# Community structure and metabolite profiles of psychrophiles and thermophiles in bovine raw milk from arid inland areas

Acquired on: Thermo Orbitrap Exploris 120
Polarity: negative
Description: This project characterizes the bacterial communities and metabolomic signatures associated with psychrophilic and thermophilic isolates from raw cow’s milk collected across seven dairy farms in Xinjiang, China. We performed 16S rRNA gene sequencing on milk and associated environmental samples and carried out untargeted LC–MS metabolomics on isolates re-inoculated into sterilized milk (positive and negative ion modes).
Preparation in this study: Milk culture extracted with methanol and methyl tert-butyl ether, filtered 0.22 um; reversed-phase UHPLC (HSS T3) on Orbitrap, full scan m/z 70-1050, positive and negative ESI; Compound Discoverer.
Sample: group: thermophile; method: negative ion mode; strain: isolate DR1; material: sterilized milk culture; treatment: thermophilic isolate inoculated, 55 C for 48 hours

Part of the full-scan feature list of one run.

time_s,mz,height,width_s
409,789.553,1.2e5,6
409,983.220,1.1e5,4
409,375.258,2.3e5,36
409,641.424,2.0e5,12
409,751.512,1.2e5,2
409,756.558,1.2e5,3
409,718.534,9.6e4,7
409,854.594,2.4e5,23
409,279.234,2.3e5,81
409,835.620,1.8e5,21
409,809.520,1.3e5,3
409,395.318,1.2e5,2
409,368.978,1.1e5,2
409,419.052,1.1e5,3
409,701.237,9.5e4,3
409,377.306,2.2e5,1
409,674.399,1.7e5,10
409,629.520,1.3e5,2
409,959.746,1.1e5,4
410,625.416,2.4e5,1
410,459.280,2.1e5,17
410,579.145,1.3e5,8
410,687.257,1.3e5,4
410,742.623,1.2e5,8
410,715.131,1.2e5,4
410,798.576,2.5e5,10
410,735.520,1.4e5,5
410,256.237,1.3e5,10
410,339.141,1.3e5,2
410,729.474,2.5e5,12
410,277.167,1.8e5,2
410,405.090,1.2e5,2
411,658.476,2.2e5,3
411,757.578,1.8e5,10
411,856.609,1.6e5,12
411,541.254,1.6e5,2
411,873.642,1.5e5,3
411,729.539,1.3e5,5
411,213.096,2.0e5,1
411,744.556,1.7e5,13
